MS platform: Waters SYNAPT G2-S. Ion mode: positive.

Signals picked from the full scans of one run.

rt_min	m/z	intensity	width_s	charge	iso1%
5.27	126.972	1.7e3	246	-	-
5.27	223.907	7.8e2	148	-	-
5.27	213.111	4.5e2	31	-	-
5.27	250.955	4.4e2	33	-	-
5.27	199.181	4.2e2	117	-	-
5.27	243.898	3.2e2	43	-	-
5.27	273.166	2.8e2	43	-	-
5.27	210.941	2.6e2	23	-	-
5.27	255.879	2.1e2	31	-	-
5.32	209.929	1.4e3	71	-	-
5.32	193.917	6.9e2	61	-	-
5.32	206.948	4.9e2	31	-	-
5.32	113.941	3.7e2	56	-	-
5.32	234.944	3.2e2	20	-	-
5.32	110.961	2.5e2	33	-	-
5.32	385.838	2.4e2	56	-	-
5.32	173.929	2.2e2	56	-	-
5.32	201.865	2.0e2	33	-	-
5.32	132.955	1.7e2	20	-	-
5.32	242.884	1.5e2	25	-	-
5.32	119.958	1.4e2	40	-	-
5.40	245.894	2.8e3	93	-	-
5.40	768.600	9.2e2	16	2	51
5.40	523.309	6.1e2	44	-	-
5.40	201.887	6.0e2	16	-	-
5.40	185.928	3.7e2	56	-	-
5.40	243.881	3.1e2	59	-	-
5.40	288.863	2.8e2	23	-	-
5.40	174.937	2.4e2	40	-	-
5.40	367.829	2.3e2	48	-	-
5.40	328.878	1.9e2	25	-	-
5.40	115.980	1.7e2	48	-	-
5.40	411.758	1.2e2	25	-	-
5.46	290.858	1.9e3	88	-	-
5.46	142.967	1.2e3	40	-	-
5.46	213.888	5.2e2	28	-	-
5.46	140.992	4.9e2	61	-	-
5.46	116.973	4.0e2	16	-	-
5.46	237.942	3.2e2	41	-	-
5.54	135.993	4.2e2	35	-	-
5.54	381.077	3.7e2	23	-	-
5.54	100.510	3.5e2	88	-	-
5.54	164.922	2.4e2	36	-	-
5.60	112.957	2.4e3	310	-	-
5.60	209.941	7.4e2	68	-	-
5.60	237.938	6.2e2	35	-	-
5.68	755.610	1.1e3	36	-	-
5.68	124.956	5.7e2	132	-	-
5.68	270.891	4.1e2	60	-	-
5.74	449.272	1.3e3	20	-	-
5.79	115.965	2.6e3	251	-	-
5.79	782.282	9.9e2	20	-	-
6.01	100.957	2.4e3	254	-	-
7.01	848.806	2.9e3	29	-	-
7.01	118.087	2.0e3	79	-	-
7.01	849.241	2.0e3	38	-	-
7.07	117.960	1.6e3	71	-	-
7.15	849.645	1.4e3	21	-	-
7.21	849.370	1.7e3	26	-	-
7.27	821.552	1.8e3	21	-	-
7.35	828.498	1.9e3	29	-	-
7.35	822.226	1.3e3	29	-	-
7.41	777.312	2.2e3	41	-	-
7.49	498.288	2.4e3	17	-	-
7.49	521.304	1.5e3	34	-	-
7.49	839.423	1.4e3	45	-	-
7.55	171.101	1.4e3	46	-	-
7.55	777.373	9.7e2	29	-	-
7.64	823.047	1.4e3	38	-	-
7.70	217.105	1.1e3	46	-	-
7.76	229.142	3.0e3	58	-	-
7.76	682.421	2.9e3	29	-	-
7.84	616.173	2.0e3	34	1	52
7.84	492.300	1.6e3	29	-	-
7.84	848.186	1.6e3	26	-	-
7.84	799.478	1.6e3	34	-	-
7.90	486.619	2.3e3	24	-	-
7.90	616.178	2.0e3	24	1	54
7.90	457.267	1.8e3	38	-	-
7.90	649.918	1.3e3	26	-	-
7.98	755.455	1.4e3	29	-	-
8.04	678.941	2.8e3	26	-	-
8.04	670.429	2.5e3	26	-	-
8.33	274.176	2.4e3	21	-	-
10.73	716.286	2.7e3	21	-	-
10.81	699.054	2.9e3	17	-	-
10.81	728.270	2.7e3	29	-	-
10.81	740.797	2.6e3	22	-	-
10.87	682.265	2.9e3	25	-	-
10.87	723.128	2.6e3	29	-	-
10.95	724.120	3.0e3	37	3	130
10.95	663.239	2.9e3	29	-	-
11.01	718.947	2.8e3	49	-	-
11.01	658.405	2.5e3	49	-	-
11.01	747.261	2.4e3	17	-	-
11.01	693.772	2.1e3	17	-	-
11.09	779.286	2.8e3	21	-	-
11.09	704.455	2.7e3	82	-	-
11.09	840.524	2.7e3	58	-	-
11.09	672.428	2.7e3	54	-	-
11.09	706.240	2.6e3	25	-	-
11.09	723.258	2.4e3	33	-	-
11.09	697.243	2.4e3	49	-	-
11.09	761.871	2.4e3	25	-	-
11.09	753.491	2.3e3	37	-	-
11.09	728.783	1.9e3	17	-	-
11.15	773.480	2.9e3	37	-	-
11.15	744.485	2.9e3	70	-	-
11.15	746.464	2.9e3	46	-	-
11.15	734.665	2.6e3	37	-	-
11.15	818.522	2.6e3	58	1	84
11.15	722.273	2.5e3	25	-	-
11.15	701.605	2.4e3	29	-	-
11.15	738.790	2.4e3	32	-	-
11.15	736.454	2.3e3	49	-	-
11.15	786.514	2.2e3	61	-	-
11.21	689.428	2.9e3	70	-	-
11.21	783.508	2.8e3	49	-	-
11.21	781.099	2.5e3	29	-	-
11.21	745.799	2.2e3	20	-	-
11.21	675.437	2.0e3	20	-	-
11.29	699.764	2.2e3	29	-	-
11.35	743.870	2.5e3	33	-	-
11.35	789.493	2.3e3	29	-	-
11.35	692.435	2.3e3	37	-	-
11.35	772.501	2.0e3	32	-	-
11.44	700.441	2.4e3	54	-	-
11.44	808.504	2.3e3	29	-	-
11.44	745.971	2.1e3	49	-	-
11.44	708.843	2.0e3	22	-	-
11.44	763.297	2.0e3	29	-	-
11.44	706.609	2.0e3	34	-	-
11.44	803.505	1.8e3	20	-	-
11.44	727.298	1.8e3	37	-	-
11.44	740.963	1.8e3	25	-	-
11.44	743.488	1.7e3	46	-	-
11.44	698.604	1.5e3	32	-	-
11.49	817.518	2.4e3	24	-	-
11.49	795.502	2.3e3	22	-	-
11.49	677.585	2.1e3	32	-	-
11.49	683.430	1.9e3	46	-	-
11.49	843.538	1.6e3	34	-	-
11.58	747.477	2.9e3	70	-	-
11.58	816.522	2.4e3	57	-	-
11.58	716.279	2.4e3	32	3	94
11.58	803.518	2.2e3	37	-	-
11.58	732.449	2.2e3	49	-	-
11.58	787.493	2.1e3	49	-	-
11.58	755.464	1.9e3	24	-	-
11.58	761.672	1.9e3	49	-	-
11.58	723.293	1.9e3	29	-	-
11.58	674.921	1.7e3	32	-	-
11.64	745.481	2.3e3	49	-	-
11.64	674.426	1.8e3	78	3	104
11.69	718.453	2.7e3	41	-	-
11.69	718.283	2.5e3	25	-	-
11.69	732.478	1.9e3	66	-	-
11.69	649.420	1.7e3	17	-	-
11.78	724.462	1.6e3	61	-	-
11.78	696.940	1.6e3	46	-	-
11.78	786.705	1.5e3	34	-	-
11.78	797.502	1.5e3	29	-	-
11.78	757.970	1.3e3	37	-	-
11.83	732.463	2.5e3	37	-	-
11.83	659.417	2.4e3	45	-	-
11.83	808.519	1.7e3	49	-	-
11.83	756.497	1.6e3	37	-	-
11.83	706.467	1.6e3	44	-	-
11.83	739.963	1.6e3	37	-	-
11.83	677.258	1.5e3	25	-	-
11.92	774.499	2.0e3	53	-	-
11.92	757.810	1.7e3	37	-	-
11.92	773.479	1.5e3	17	-	-
11.92	779.504	1.5e3	49	-	-
11.92	735.454	1.2e3	25	-	-
11.97	754.471	2.4e3	37	-	-
11.97	715.458	2.0e3	22	-	-
11.97	785.512	1.9e3	74	-	-
11.97	789.504	1.6e3	45	-	-
11.97	746.977	1.5e3	45	-	-
12.05	759.477	2.0e3	29	-	-
12.05	796.513	1.9e3	37	-	-
12.05	758.477	1.8e3	32	-	-
12.05	771.484	1.1e3	25	-	-
12.11	743.476	2.4e3	49	-	-
12.11	763.493	2.3e3	20	-	-
12.11	739.477	2.1e3	81	-	-
12.11	704.443	2.0e3	32	-	-
12.11	777.502	1.6e3	37	-	-
12.17	740.475	2.2e3	45	-	-
12.17	736.463	1.5e3	69	-	-
12.25	801.511	1.7e3	33	-	-
12.25	759.496	1.7e3	25	-	-
12.25	750.490	1.6e3	49	-	-
12.25	782.489	1.4e3	37	-	-
12.25	814.518	1.3e3	32	-	-
12.25	734.308	1.1e3	29	-	-
12.31	700.451	1.7e3	37	-	-
12.31	715.953	1.3e3	32	-	-
12.39	706.452	1.7e3	62	-	-
